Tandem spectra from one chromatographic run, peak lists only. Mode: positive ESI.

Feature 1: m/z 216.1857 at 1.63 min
          mz      rel_int
-------------------------
     214.090          880
     196.962          860
     190.092          380
     177.947          500
     177.006          740
     175.986         1000
     158.961          460
     147.995          540
     140.991          840
     134.938          700
     131.927          820
     131.083          440
     114.916          740
      75.876          920

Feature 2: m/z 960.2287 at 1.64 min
          mz      rel_int
-------------------------
     958.004         1000
     902.923          321
     892.841          284
     865.901          481
     826.052          272
     775.202          469
     766.429          222
     756.404          432
     716.040          247
     701.468          691
     694.723           74
     685.773          383
     640.812          358
     618.183          160
     579.168          408
     559.301          395
     513.171          370
     389.086          123
     330.022           74
     238.927          395

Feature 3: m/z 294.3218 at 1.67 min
          mz      rel_int
-------------------------
     292.199          265
     292.081          500
     291.220          255
     286.958          422
     278.912          402
     274.223          961
     256.047          373
     252.029          275
     242.012          382
     219.174          294
     183.144          284
     175.105          255
     166.987          480
     160.177          157
     160.131         1000
     146.017          294
     142.117          314

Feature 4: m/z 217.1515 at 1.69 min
          mz      rel_int
-------------------------
     215.122          614
     215.099          912
     215.023          649
     201.170          684
     199.947          544
     197.079         1000
     193.011          684
     139.039          526
     123.045          614
     111.973          509
     111.947          562

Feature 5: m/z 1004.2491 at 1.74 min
          mz      rel_int
-------------------------
     951.796           79
     945.014          667
     943.985         1000
     943.844          243
     822.717          311
     511.911          215
     449.688           79
     173.050          220
     143.113          220

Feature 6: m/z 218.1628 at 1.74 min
          mz      rel_int
-------------------------
     216.011          672
     202.131         1000
     197.012         1000
     193.044          492
     190.974          410
     180.951          738
     149.002          754

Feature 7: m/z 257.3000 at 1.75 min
          mz      rel_int
-------------------------
     255.258          268
     239.149          643
     238.897          696
     223.089          625
     207.200          607
     199.017          714
     196.117          892
     186.983          607
     169.125         1000
     151.037          589
     140.842          571
      97.062          678

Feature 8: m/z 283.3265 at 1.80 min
          mz      rel_int
-------------------------
     281.138          719
     266.184          509
     265.273          386
     265.224          526
     246.819          526
     239.149          895
     226.119          667
     224.968          614
     221.073          649
     215.198          719
     197.994         1000
     195.120          562
     194.002          965
     130.996          719
     129.095          456
     110.142          368
      99.111          772
      94.966          754

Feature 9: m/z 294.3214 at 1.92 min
          mz      rel_int
-------------------------
     292.682          227
     292.086          515
     291.699          186
     279.231          464
     279.138          536
     273.291          413
     272.831          619
     272.102          330
     256.133          144
     255.986          309
     233.080          382
     227.044          371
     214.839          413
     210.117          402
     206.991          454
     203.031          320
     174.976          413
     161.133          175
     160.130         1000
     142.122          485
     140.038          175
     139.034          474
     127.100          474
     120.084          546

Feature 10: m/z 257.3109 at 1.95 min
          mz      rel_int
-------------------------
     237.033          550
     221.120          600
     220.221          550
     219.985          650
     219.200          650
     215.981          417
     199.090          700
     195.177         1000
     186.961          984
     183.099          617
     181.970          450
     166.977          617
     145.124          717
     141.937          533
     139.918          300
     115.087          100

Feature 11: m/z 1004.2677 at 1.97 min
          mz      rel_int
-------------------------
    1002.022          290
     995.871          158
     947.000          149
     946.951          228
     946.014          307
     945.009          298
     944.956          281
     944.130          193
     944.084          272
     943.977         1000
     943.226          237
     939.020          377
     931.347          158
     923.004          193
     913.845          219
     906.545          132
     904.874          342
     895.597          465
     883.781          237
     879.090          140
     878.907          158
     878.861          219
     868.110          263
     856.506           88
     844.888          237
     837.253          395
     828.101          377
     763.882          175
     723.381          202
     716.920          254
     694.052          386
     642.753          211
     562.029          474
     389.942           79
     389.887          158

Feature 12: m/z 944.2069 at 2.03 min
          mz      rel_int
-------------------------
     869.987          286
     869.946          500
     830.519          375
     794.596          857
     786.049          393
     783.418          696
     765.907          500
     716.403          750
     680.537          214
     659.355          179
     601.453          214
     598.709          607
     568.975          553
     560.493          928
     533.191          589
     423.834          393
     385.324          161
     385.199         1000
     364.833          357
     302.142          500
     260.241          268
     240.955          786

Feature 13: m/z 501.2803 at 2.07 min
          mz      rel_int
-------------------------
     499.125         1000
     431.083          864
     407.017          682
     355.075          977
     329.870          591
     323.215          682
     321.240          841
     296.915          932
     255.026          864
     252.048          864
     204.042          773
     137.059          796

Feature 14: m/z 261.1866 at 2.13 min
          mz      rel_int
-------------------------
     259.253          321
     259.132          631
     259.106          452
     246.081          464
     245.095         1000
     243.898          452
     239.022          429
     202.023          274
     201.001          524
     173.003          500
     168.081          452
     152.154          548
     142.944          607
     142.068          679

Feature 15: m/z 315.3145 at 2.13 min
          mz      rel_int
-------------------------
     313.269          477
     313.227          539
     313.061          431
     281.831          446
     281.016          584
     279.042          554
     277.190          600
     272.926          231
     269.026          431
     268.031          169
     261.153          584
     259.109          646
     258.124         1000
     216.883          354
     207.106          385
     204.016          584
     194.049          539
     192.804          554
     173.118          461
     144.012          646
     123.118          646

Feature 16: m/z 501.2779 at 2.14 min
          mz      rel_int
-------------------------
     499.436          449
     499.116          551
     496.966          816
     493.972          326
     481.000          775
     475.200          674
     465.019          878
     457.217          633
     442.455          755
     441.297          755
     440.983          735
     440.499          960
     405.036          490
     403.208          592
     390.925         1000
     373.119          347
     369.098          347
     365.015          449
     347.077          918
     345.959          204
     332.818          775
     331.937          857
     316.089          775
     285.110          857
     271.941          960
     235.025          633
     234.943          653
     232.136          592
     190.938          775
     181.093          837
     156.042          674
     154.094          857
     152.061          837

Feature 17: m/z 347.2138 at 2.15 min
          mz      rel_int
-------------------------
     345.140          236
     345.086          339
     335.087          299
     331.317          291
     327.079          213
     318.105          283
     311.125          236
     310.058          220
     308.949          291
     307.272          339
     307.248          244
     293.098          236
     289.017          150
     280.946          370
     262.967          299
     260.065          220
     252.904          370
     207.131          370
     193.044          150
     186.084          488
     185.904          134
     185.882           94
     185.078         1000
     178.952          150
     158.971          362
     154.067          378
     153.074          346
     153.071          228
     153.052          945
     140.059          543
     130.998          394
     125.058          394
     114.039          283

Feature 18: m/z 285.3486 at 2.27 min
          mz      rel_int
-------------------------
     283.155         1000
     276.062          587
     267.149          627
     267.048          546
     266.135          640
     265.256          307
     254.273          133
     254.048          440
     252.977          573
     251.120          587
     243.221          453
     229.015          400
     225.093          640
     223.086          400
     193.999          467
     193.083          200
     185.091          707
     179.210          427
     173.149          520
     153.845           67

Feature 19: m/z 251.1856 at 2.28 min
          mz      rel_int
-------------------------
     249.106          672
     249.071          770
     238.998          606
     234.150         1000
     233.159          475
     232.087          787
     229.069          819
     217.114          442
     216.063          738
     193.999          508
     175.071          557
     175.018          639
     166.953          541
     157.989          574
     156.101          901
     155.153          508
     153.194          803
     151.962          557
     151.039          721
     149.889          426
     145.045          410
     139.072          442
     133.950          721
     120.023          459
     102.997          738
      80.073          639

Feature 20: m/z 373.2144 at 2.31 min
          mz      rel_int
-------------------------
     351.092          860
     320.103          960
     311.009          780
     308.036          820
     306.976          880
     255.022          960
     247.072          720
     243.901          640
     217.005          500
     178.005          320
     129.910          680
     123.039         1000

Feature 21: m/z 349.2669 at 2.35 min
          mz      rel_int
-------------------------
     349.266          487
     347.179          365
     345.737          351
     341.245          568
     333.163          351
     316.125          663
     311.111          500
     307.262          892
     307.021          608
     306.994          635
     275.100          365
     271.135          676
     269.114          541
     268.100          554
     249.093          365
     227.113          581
     225.087          514
     218.171          649
     217.146          622
     215.093          527
     212.075          406
     210.068          581
     209.092          703
     186.083          487
     185.078         1000
     183.031          541
     182.072          392
     181.058          784
     179.149          514
     166.979          757
     153.051          622
     132.110          649
     123.158          730
     120.049          622
      98.976          514
      85.044          595

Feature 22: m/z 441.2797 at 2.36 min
          mz      rel_int
-------------------------
     425.043          963
     423.932          704
     421.944          574
     408.198          407
     404.296          722
     396.243          630
     388.423          481
     385.168          463
     380.989          241
     380.247          481
     369.978          870
     366.393          537
     362.730          352
     352.926          519
     339.142          481
     333.102          500
     332.332          370
     323.075          704
     315.050          574
     314.217          259
     314.178          796
     303.094          926
     246.781           93
     239.072          556
     223.145         1000
     137.054          611

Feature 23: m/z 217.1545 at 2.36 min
          mz      rel_int
-------------------------
     215.128          851
     215.085          600
     199.095         1000
     197.082          517
     185.078          517
     182.905          417
     175.989          383
     171.079          200
     155.111          734

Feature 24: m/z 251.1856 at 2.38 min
          mz      rel_int
-------------------------
     243.741           72
     233.131          116
     233.065          493
     229.069          986
     225.141          638
     217.149          826
     213.046          275
     212.008          478
     211.062          537
     209.996          913
     205.009          551
     203.079          464
     201.065          652
     196.202          652
     182.007          261
     170.788          478
     147.116          638
     139.908          681
     129.976          565
     112.027         1000
      82.896          464

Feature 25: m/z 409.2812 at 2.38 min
          mz      rel_int
-------------------------
     409.278          967
     407.177          500
     403.884          450
     384.130          567
     366.153         1000
     350.929          667
     349.153          717
     330.883          750
     323.218          583
     297.303          433
     290.084          583
     255.042          767
     236.923          450
     233.867          750
     226.229          350
     217.909          433
     132.863          283

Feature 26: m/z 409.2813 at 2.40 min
          mz      rel_int
-------------------------
     407.479          161
     407.182          532
     390.218         1000
     388.271          694
     387.193          403
     384.227          742
     382.435          645
     373.084          549
     366.918          500
     364.043          452
     353.221          565
     347.107          242
     342.971          806
     338.128          355
     336.181          532
     330.937          968
     328.881          710
     327.176          549
     315.283          452
     312.013          194
     284.915          871
     279.058          613
     274.823          516
     262.896          532
     260.094          984
     255.776          323
     251.120          516
     247.019          452
     245.979          645
     245.065          565
     227.782          258
     175.962          806
     154.809          452
     152.002          549
     144.062          935

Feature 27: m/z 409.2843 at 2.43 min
          mz      rel_int
-------------------------
     393.143          553
     391.201          785
     391.079          446
     379.022          910
     375.818          732
     369.025          625
     365.939          464
     364.137         1000
     359.252          661
     353.012          464
     347.015          643
     325.049          161
     317.166          714
     317.088          446
     305.747          661
     250.124          714
     243.072          982
     217.047          839
     209.080          607
     203.968          393
      75.110          803

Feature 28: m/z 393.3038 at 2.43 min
          mz      rel_int
-------------------------
     391.189          775
     374.200         1000
     365.194          918
     359.135          694
     356.012          510
     345.130          918
     343.156          775
     329.108          469
     320.969          755
     320.894          898
     311.174          612
     311.086          204
     303.687          531
     302.980          714
     299.141          735
     281.046          714
     269.966          837
     265.068          592
     250.921          796
     247.103          939
     211.096          653
     127.111          959
     121.030          979

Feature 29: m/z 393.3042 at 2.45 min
          mz      rel_int
-------------------------
     387.275          263
     386.958          702
     370.200          438
     368.930          474
     363.193         1000
     353.374          421
     346.129          649
     345.093          491
     343.067          526
     334.025          596
     333.134          491
     302.118          912
     296.956          596
     279.161          526
     266.775          596
     263.962          509
     263.826          579
     263.161          491
     240.051          649
     208.138          509
     208.069          859
     195.042          561
     181.045          614
     167.067          474
     124.045          614
     117.939          210
     108.922          719
      95.092          824

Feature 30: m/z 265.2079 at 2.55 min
          mz      rel_int
-------------------------
     263.134          796
     251.079          813
     250.080          559
     249.134          848
     249.099          407
     247.133          949
     245.074          898
     245.037          153
     231.182          271
     221.025          763
     218.885         1000
     218.203          898
     218.106          610
     205.055          780
     204.998          593
     199.109          593
     195.092          576
     194.088          661
     193.086          492
     189.089          610
     189.034          593
     187.105          763
     185.056          441
     175.851          644
     175.084          949
     174.027          695
     169.084          474
     161.092          474
     120.088          525
     115.057          949
      89.048          220

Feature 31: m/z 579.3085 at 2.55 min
          mz      rel_int
-------------------------
     563.251          685
     561.128          667
     541.757          889
     529.251          741
     520.286          630
     504.464          537
     502.192          611
     500.557          759
     499.133          685
     492.130         1000
     488.891          704
     487.748          556
     469.164          574
     467.184          704
     462.871          574
     452.371          426
     447.181          741
     442.866          963
     442.129          630
     430.971          722
     430.868          500
     427.060          759
     390.060          426
     369.197          574
     335.160          852
     324.142          537
     321.104          611
     319.039          611
     310.924          426
     309.124          685
     285.171          667
     285.090          704
     208.980          481
     175.084          963
     161.080          944
     149.060          870

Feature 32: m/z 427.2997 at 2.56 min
          mz      rel_int
-------------------------
     425.273          198
     425.232          381
     425.191          286
     425.133          302
     412.167          413
     411.105          198
     386.027          428
     385.199          278
     382.271          230
     381.253          294
     379.080          214
     378.159          365
     368.906          143
     365.148          198
     358.197          341
     355.209          214
     337.218          286
     337.170          397
     333.192          206
     319.932          119
     317.084          325
     304.922          310
     291.101          270
     283.118          278
     282.974          294
     265.136         1000
     260.039          214
     259.077          159
     259.007          286
     235.138          317
     207.091          405
     193.088          373
     184.074          254
     124.074          159
     119.085          365

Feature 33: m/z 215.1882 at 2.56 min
          mz      rel_int
-------------------------
     199.129          840
     198.013          240
     195.048         1000
     176.059          280
     175.988          480
     174.990          920
     141.094          920
     133.927          520
     128.984          800
     118.075          320
     117.057          960

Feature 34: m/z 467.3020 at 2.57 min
          mz      rel_int
-------------------------
     467.304          625
     465.753          143
     465.135          536
     464.663          339
     460.196          250
     443.242          589
     398.237          625
     388.360          321
     380.205          589
     379.956          661
     378.991          393
     375.783          232
     362.961          750
     361.174          625
     310.809          714
     301.030          589
     295.234          750
     283.155         1000
     275.262          661
     270.326          589
     269.136          268
     249.140          661
     235.822          768
     226.058          625
     225.114          768
     219.162          607
     208.143          321
     147.041          571
     112.002          553

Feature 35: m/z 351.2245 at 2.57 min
          mz      rel_int
-------------------------
     351.223          680
     349.199          840
     335.893          560
     311.887          700
     309.047          720
     308.246          840
     304.117          820
     291.112          600
     282.054          440
     281.904          640
     261.002          540
     254.064          740
     238.159          840
     225.039          920
     209.132          760
     205.117          560
     204.175          820
     183.010         1000

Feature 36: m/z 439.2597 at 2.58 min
          mz      rel_int
-------------------------
     437.289           98
     437.234         1000
     436.170           66
     433.718           66
     427.167           74
     425.203           94
     424.248           57
     423.179           31
     421.110           96
     418.415           68
     416.123          107
     411.848           84
     405.120           51
     391.047           66
     382.116           82
     351.178           66
     334.104           53
     319.285           86
     293.132           92
     285.127          121
     277.104           49
     273.002           84
     269.976           90
     266.142           94
     265.091           80
     261.256           61
     253.139           80
     239.124           78
     201.125           86
     186.116           74
     181.039           41
     165.993           88
     137.105           72
     111.992          123
     106.046          113
      93.073           51

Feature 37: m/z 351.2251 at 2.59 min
          mz      rel_int
-------------------------
     351.227          791
     333.072          629
     312.185          435
     310.146          242
     285.910          661
     280.719          274
     266.782          210
     258.939          242
     250.212           97
     207.057          532
     197.143         1000
     160.132          710
     160.018          904

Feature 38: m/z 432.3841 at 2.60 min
          mz      rel_int
-------------------------
     430.149          293
     417.456          305
     416.281          512
     416.255          549
     415.705          293
     415.252         1000
     413.117          317
     394.103          598
     367.097          500
     359.139          207
     341.028          549
     339.073          415
     331.085          390
     303.080          475
     267.068          475
     213.029          439
     205.015          475
     201.181          171
     201.091          646
     177.109          427
     176.906          451
     176.025          707
     133.902          280
      91.950          171

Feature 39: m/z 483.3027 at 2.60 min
          mz      rel_int
-------------------------
     468.049          508
     449.038          672
     420.898          787
     401.145          459
     388.227          623
     351.156          623
     330.897          508
     327.122          787
     325.225          574
     315.138         1000
     313.857          885
     310.174          607
     308.100          754
     304.982          476
     298.065          607
     297.104          443
     286.122          656
     285.113          607
     284.949          656
     283.098          639
     267.149          869
     265.143          607
     239.093          623
     234.066          607
     232.840          672
     212.043          951
     211.125          525
     211.064          754
     185.994          656
     167.064          754
     161.060          803
     138.062          541
     137.056          722
     130.037          754
     113.074          590
      93.033          590

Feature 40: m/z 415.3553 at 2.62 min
          mz      rel_int
-------------------------
     413.327          635
     413.287          689
     413.214          500
     412.886          176
     412.842          297
     412.357          189
     412.216          149
     392.047          162
     377.192          541
     372.197          392
     371.963          527
     355.198          459
     274.075          608
     272.959          297
     265.159          500
     265.127          338
     255.105          541
     253.123          378
     222.130          541
     221.134          351
     219.030          608
     205.060          486
     198.966          527
     187.225          662
     178.120          581
     177.113         1000
     176.044          541
     154.015          595
     132.978          770
     132.057          743
      96.993          730

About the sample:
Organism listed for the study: Homo sapiens
Mass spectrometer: maXis
Dataset: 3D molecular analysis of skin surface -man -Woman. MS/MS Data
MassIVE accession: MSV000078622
